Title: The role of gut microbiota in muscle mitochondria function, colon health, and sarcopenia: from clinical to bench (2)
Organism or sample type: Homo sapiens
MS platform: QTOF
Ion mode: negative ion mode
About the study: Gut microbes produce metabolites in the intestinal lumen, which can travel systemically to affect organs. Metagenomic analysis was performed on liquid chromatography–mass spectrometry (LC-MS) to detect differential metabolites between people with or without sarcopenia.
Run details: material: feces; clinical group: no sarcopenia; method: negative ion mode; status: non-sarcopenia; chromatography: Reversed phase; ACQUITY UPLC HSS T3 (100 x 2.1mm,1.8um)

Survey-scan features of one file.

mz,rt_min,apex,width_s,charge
449.290,7.66,4.4e3,4,1
157.123,7.69,3.6e3,3,1
473.217,7.72,4.3e3,3,1
449.172,7.73,1.7e3,3,1
313.238,7.74,7.5e3,3,1
436.336,7.75,2.3e3,4,-
281.248,7.75,1.3e3,42,-
437.340,7.75,1.3e3,3,1
387.253,7.79,5.1e3,3,1
438.261,7.80,3.6e3,3,1
420.251,7.81,1.4e3,3,-
376.233,7.83,1.5e3,4,-
313.238,7.84,1.5e4,3,1
349.214,7.84,2.0e3,3,1
389.268,7.86,4.3e3,3,1
171.139,7.88,2.5e3,28,-
209.949,7.89,5.7e3,25,-
315.253,7.92,2.7e3,3,1
229.181,7.94,4.4e3,32,1
227.165,7.95,1.5e3,37,-
438.261,7.99,1.5e4,5,1
453.231,8.00,1.6e4,5,1
243.196,8.01,6.7e3,3,1
450.261,8.01,4.2e3,3,1
245.895,8.04,2.1e3,25,-
243.899,8.05,5.3e3,25,-
295.137,8.06,1.3e3,3,-
263.165,8.07,2.4e3,3,-
375.217,8.10,2.2e3,8,1
391.285,8.11,1.5e4,3,1
451.305,8.11,9.5e3,3,1
427.261,8.11,5.1e3,3,1
783.575,8.11,3.4e3,2,1
438.262,8.15,9.4e4,3,1
877.529,8.15,5.1e3,2,1
538.186,8.15,3.3e3,4,1
523.238,8.15,1.7e3,5,1
241.216,8.15,2.4e3,3,-
523.308,8.20,1.6e3,7,1
315.253,8.21,6.4e3,3,1
453.230,8.22,5.5e3,5,-
209.948,8.22,3.9e3,4,1
185.154,8.22,1.8e3,18,-
449.243,8.26,1.4e3,4,1
455.246,8.27,2.3e3,6,1
783.578,8.29,4.2e5,3,1
391.285,8.29,1.7e5,4,1
427.262,8.29,1.2e5,4,1
454.280,8.29,3.2e4,4,1
805.557,8.29,8.2e3,3,1
491.210,8.30,1.1e5,4,1
61.989,8.30,1.8e4,7,-
489.214,8.30,2.4e3,3,1
434.267,8.30,3.4e4,3,1
476.275,8.30,8.4e3,3,1
389.198,8.31,1.6e3,5,1
115.921,8.32,3.0e3,7,-
781.560,8.33,6.0e3,2,1
161.914,8.33,1.8e3,8,-
452.264,8.34,3.5e3,4,1
536.261,8.35,3.4e4,3,1
874.683,8.35,1.7e4,2,1
425.245,8.35,5.1e3,3,1
436.337,8.35,1.5e5,3,1
499.332,8.35,6.4e4,3,1
873.679,8.35,1.8e4,2,-
389.269,8.35,8.2e3,4,1
378.248,8.35,3.7e3,3,1
472.312,8.35,3.1e3,3,1
351.230,8.35,2.5e3,3,1
550.328,8.35,2.2e3,3,1
435.330,8.35,1.3e3,4,-
315.253,8.36,8.0e3,3,1
521.312,8.36,1.9e3,4,1
377.232,8.37,1.8e3,5,-
197.808,8.38,4.0e3,64,-
162.839,8.38,1.6e3,21,-
195.811,8.39,3.9e3,21,-
581.318,8.39,2.0e3,3,1
160.842,8.39,1.8e3,21,-
578.344,8.39,1.8e3,4,1
199.804,8.40,2.0e3,60,-
118.920,8.43,3.0e3,115,-
217.003,8.43,2.2e3,19,-
219.977,8.43,2.1e3,17,-
422.267,8.47,2.4e4,3,1
407.256,8.47,1.7e3,3,-
431.300,8.47,1.4e3,3,1
185.154,8.48,2.1e3,16,-
243.196,8.51,2.6e3,18,1
209.948,8.56,2.5e3,10,-
452.277,8.57,3.5e3,4,-
245.895,8.57,1.4e3,15,-
243.899,8.59,4.0e3,16,-
460.282,8.60,5.3e3,3,1
295.227,8.66,3.0e3,4,1
514.336,8.66,1.4e3,3,1
452.278,8.68,1.3e5,4,1
552.202,8.68,7.5e3,4,1
255.232,8.68,2.9e3,5,1
905.561,8.69,1.5e4,3,1
537.254,8.69,1.8e3,5,1
455.246,8.75,2.4e3,6,1
448.282,8.76,8.2e3,4,1
554.344,8.77,3.4e3,4,1
557.319,8.78,2.1e3,4,1
271.227,8.79,3.1e3,3,1
373.274,8.82,3.1e3,3,1
239.067,8.82,1.5e3,5,-
295.227,8.89,1.4e4,3,1
209.948,8.92,2.0e3,11,1
199.170,8.92,1.6e3,40,-
271.227,8.94,1.6e3,3,-
478.292,8.98,7.9e3,3,1
241.180,8.98,1.6e3,4,-
873.571,9.02,1.6e3,3,1
436.283,9.03,4.5e4,4,1
536.206,9.03,2.7e3,4,1
271.227,9.04,3.2e3,3,-
580.360,9.07,3.1e3,4,1
345.243,9.07,1.8e3,28,-
466.293,9.07,1.6e3,6,1
583.334,9.08,2.3e3,4,1
293.211,9.08,1.4e3,6,-
478.292,9.09,2.8e3,4,1
257.211,9.09,1.3e3,30,-
321.242,9.10,2.0e3,3,1
379.247,9.13,2.0e3,4,1
209.948,9.18,1.3e3,7,-
466.292,9.23,2.6e3,4,1
297.243,9.25,3.6e4,4,1
333.219,9.26,3.2e3,4,1
375.290,9.28,2.1e4,4,1
751.585,9.28,2.6e3,3,1
411.266,9.28,1.6e3,4,1
462.297,9.30,3.8e3,4,1
285.242,9.32,1.5e3,3,-
146.966,9.38,1.4e3,62,-
213.186,9.43,1.4e3,24,-
243.899,9.45,2.0e3,17,-
199.170,9.57,1.4e3,4,-
205.160,9.59,2.3e3,3,-
257.211,9.60,1.6e3,3,-
295.227,9.65,7.4e3,5,1
281.248,9.67,2.8e3,10,1
460.266,9.72,2.0e3,5,-
412.271,9.72,1.8e3,6,-
375.290,9.74,3.2e4,4,1
473.219,9.74,3.2e3,3,1
773.567,9.74,3.1e3,3,1
413.263,9.74,2.4e3,5,1
475.215,9.75,1.5e5,3,1
751.587,9.75,1.1e5,3,1
435.310,9.75,4.8e3,6,1
216.853,9.75,2.9e3,3,-
411.268,9.76,8.1e3,6,-
387.229,9.79,7.0e3,3,1
115.921,9.83,5.7e3,12,-
137.892,9.83,3.0e3,7,-
161.914,9.84,4.0e3,11,-
384.236,9.84,2.5e3,6,1
299.259,9.85,2.2e5,5,1
399.184,9.85,1.8e5,2,1
116.929,9.85,1.1e5,4,-
335.235,9.85,4.8e4,4,1
99.926,9.85,2.5e4,5,1
397.188,9.85,3.9e3,2,1
621.505,9.85,3.5e3,3,1
216.853,9.85,1.4e3,3,-
134.895,9.87,1.6e5,7,-
136.892,9.87,4.1e4,6,-
135.895,9.87,1.0e4,7,-
132.900,9.87,4.2e3,8,-
412.342,9.92,2.6e3,3,1
475.337,9.92,1.6e3,3,1
61.989,9.93,9.2e3,3,-
358.251,9.93,5.5e3,3,1
382.295,9.93,4.1e3,3,1
373.274,9.93,3.7e3,3,1
385.269,9.93,2.8e3,3,1
155.865,10.08,1.9e3,6,-
297.243,10.09,4.9e4,4,1
333.219,10.09,3.7e3,4,1
153.868,10.09,2.3e3,7,-
253.793,10.15,1.5e3,9,-
271.227,10.16,2.5e3,3,1
135.895,10.35,1.1e4,3,-
134.895,10.36,1.7e5,3,-
136.892,10.36,4.6e4,3,1
100.927,10.38,2.4e3,6,-
389.246,10.39,1.7e5,4,1
116.929,10.39,1.4e5,4,-
413.290,10.39,2.8e4,6,1
114.934,10.39,4.1e3,4,-
59.015,10.39,3.0e3,7,-
453.194,10.40,8.2e4,4,1
117.929,10.40,1.1e4,4,-
451.199,10.40,2.0e3,4,1
99.926,10.41,2.3e4,7,-
118.927,10.41,2.7e3,4,-
